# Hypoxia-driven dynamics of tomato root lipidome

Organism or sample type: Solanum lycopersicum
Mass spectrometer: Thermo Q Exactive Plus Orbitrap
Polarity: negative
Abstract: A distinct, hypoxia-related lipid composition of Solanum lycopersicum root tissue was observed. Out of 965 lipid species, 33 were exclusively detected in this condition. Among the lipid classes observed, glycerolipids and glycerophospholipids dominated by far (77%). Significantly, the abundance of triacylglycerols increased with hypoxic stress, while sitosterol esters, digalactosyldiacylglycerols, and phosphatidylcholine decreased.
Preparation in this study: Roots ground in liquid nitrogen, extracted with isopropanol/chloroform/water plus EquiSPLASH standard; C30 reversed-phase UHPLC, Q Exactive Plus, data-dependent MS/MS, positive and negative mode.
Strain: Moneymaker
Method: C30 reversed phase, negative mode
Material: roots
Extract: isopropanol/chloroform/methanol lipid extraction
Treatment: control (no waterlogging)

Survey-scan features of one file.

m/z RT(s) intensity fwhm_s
220.1461 69 6.5e5 6
265.1478 70 2.7e8 6
531.3028 70 1.3e7 6
116.9057 70 8.6e6 5
559.3308 70 5.9e6 6
239.1286 70 2.2e6 8
120.8998 70 2.0e6 5
309.2072 70 1.9e6 8
365.0729 70 1.3e6 5
297.1529 70 8.4e5 6
277.1841 72 2.4e6 6
179.1068 72 2.3e6 14
197.8071 72 1.8e6 6
134.8933 72 1.6e6 10
195.8101 72 1.3e6 6
199.8043 72 8.0e5 6
311.2228 73 2.2e6 20
100.9321 75 1.9e6 8
174.9551 75 7.3e5 125
132.9221 81 3.0e6 11
100.9321 81 2.2e6 8
311.1687 81 7.3e5 33
302.0463 81 6.8e5 16
421.2265 85 1.7e6 14
142.9278 91 6.4e5 22
116.9271 92 6.9e6 108
132.9221 92 4.1e6 13
149.9357 92 5.9e5 44
117.9272 95 8.4e5 32
116.9196 97 9.8e5 7
293.1792 98 3.8e7 8
100.9321 98 2.7e6 30
113.9248 98 6.5e5 27
325.1843 99 6.6e5 35
291.2001 102 9.8e5 25
132.9221 103 3.8e6 12
116.9195 103 1.5e6 36
142.9278 112 6.2e5 21
132.9222 116 3.2e6 10
666.0598 116 8.2e5 17
564.3305 121 1.4e6 27
132.9221 127 3.5e6 7
100.9321 127 2.1e6 6
476.2781 127 2.1e6 18
145.9300 127 7.9e5 222
113.9248 127 5.7e5 13
132.9222 138 3.3e6 27
189.9203 138 2.2e6 221
149.9357 138 6.4e5 31
118.9228 138 6.1e5 20
116.9196 158 9.2e5 3
132.9222 160 2.9e6 6
540.3306 163 2.1e6 18
173.9252 163 1.1e6 103
452.2782 168 2.7e6 22
132.9221 170 3.1e6 3
194.9235 173 6.8e5 501
149.9357 173 5.9e5 23
132.9222 174 3.4e6 6
192.9281 174 1.7e6 501
573.3902 174 1.5e6 26
142.9278 174 6.1e5 15
485.3377 184 2.8e6 22
116.9271 186 5.7e6 86
132.9221 186 3.7e6 12
321.2104 189 3.9e6 11
118.9228 189 6.0e5 17
219.1749 193 1.1e7 17
132.9221 194 3.2e6 6
554.3461 194 9.1e5 11
100.9321 196 2.2e6 72
265.1809 196 5.9e5 16
142.9278 200 6.0e5 9
132.9221 203 3.3e6 12
100.9321 203 1.9e6 3
466.2936 203 6.5e5 25
116.9196 204 8.8e5 2
100.9321 209 2.0e6 7
142.9278 209 5.7e5 2
149.9357 211 6.4e5 92
132.9221 213 3.5e6 8
100.9321 213 2.0e6 7
142.9278 215 5.7e5 6
142.9278 217 5.9e5 10
193.9259 226 2.6e6 497
100.9321 226 2.1e6 5
100.9322 231 1.7e6 4
142.9278 232 6.1e5 17
100.9321 233 2.2e6 7
116.9195 244 9.1e5 3
142.9278 248 5.7e5 8
142.9278 256 5.8e5 8
116.9196 258 1.0e6 2
100.9321 259 2.2e6 14
142.9278 267 5.9e5 11
116.9195 274 1.4e6 35
118.9228 274 6.6e5 6
142.9278 274 6.3e5 10
149.9357 274 6.2e5 33
132.9222 275 3.8e6 73
100.9321 276 2.5e6 4
113.9249 278 5.8e5 10
100.9321 283 2.4e6 12
142.9278 283 5.7e5 8
132.9221 290 3.6e6 3
158.9744 294 1.0e7 27
159.9745 296 1.2e6 27
116.9196 296 1.1e6 3
100.9321 299 2.4e6 2
424.1560 299 8.6e5 20
132.9222 299 3.8e6 10
116.9195 300 1.4e6 13
142.9278 300 5.6e5 9
132.9222 304 3.5e6 2
113.9249 304 5.7e5 7
117.9349 310 5.7e5 5
116.9196 312 9.9e5 3
132.9222 313 3.9e6 22
100.9321 313 2.4e6 25
118.9228 313 6.7e5 29
142.9278 313 6.1e5 7
113.9248 313 5.8e5 13
142.9278 316 6.2e5 11
100.9321 326 2.2e6 8
149.9357 326 5.8e5 27
142.9278 329 5.9e5 15
100.9321 338 2.0e6 5
132.9222 338 3.3e6 3
100.9321 343 2.3e6 12
142.9278 348 6.2e5 10
132.9222 351 3.5e6 23
100.9321 351 2.2e6 3
142.9278 353 6.3e5 10
116.9196 355 1.1e6 3
116.9196 366 1.1e6 6
400.1557 369 1.4e6 19
355.1582 369 6.8e5 19
132.9222 378 3.7e6 23
100.9321 378 2.0e6 11
117.9349 378 5.7e5 13
426.1716 386 8.0e5 10
117.9349 387 5.8e5 11
142.9278 394 6.0e5 15
117.9349 394 6.0e5 6
100.9322 398 2.0e6 6
117.9349 398 5.8e5 3
132.9221 399 3.6e6 14
142.9278 399 5.7e5 3
142.9278 402 6.1e5 7
132.9222 404 4.4e6 15
100.9321 407 2.6e6 16
117.9349 407 7.0e5 5
118.9228 407 6.1e5 10
142.9278 409 5.6e5 13
113.9248 409 6.1e5 17
113.9248 414 5.7e5 7
117.9349 416 6.4e5 12
116.9196 417 1.2e6 2
132.9221 417 4.0e6 23
116.9196 420 1.2e6 2
117.9349 421 6.3e5 7
142.9278 421 5.6e5 4
116.9196 424 1.1e6 2
117.9349 428 6.2e5 10
100.9321 429 2.2e6 4
116.9196 432 1.2e6 3
117.9349 434 5.6e5 5
142.9278 435 5.9e5 11
116.9196 437 1.0e6 2
132.9221 440 3.4e6 6
117.9349 440 5.9e5 5
142.9278 445 5.6e5 11
117.9349 447 6.0e5 3
132.9221 448 3.6e6 16
117.9349 455 6.0e5 3
116.9196 459 1.1e6 3
117.9349 461 6.0e5 12
132.9222 462 3.5e6 8
100.9321 471 2.2e6 6
303.8984 476 7.0e5 35
116.9196 479 1.4e6 3
113.9248 481 6.4e5 16
117.9349 481 7.9e5 11
116.9196 482 1.4e6 2
117.9349 483 9.8e5 3
113.9248 486 9.5e5 7
116.9196 489 2.0e6 5
428.1869 489 6.8e5 14
144.9222 493 2.0e7 70
116.9271 493 1.3e7 62
132.9221 493 9.4e6 42
116.9195 493 2.9e6 24
145.9224 493 2.2e6 72
117.9349 493 1.7e6 21
117.9273 493 1.5e6 59
113.9248 493 1.3e6 25
101.9323 493 8.5e5 35
117.9177 493 6.8e5 21
222.8777 493 5.7e5 64
342.8549 493 5.7e5 15
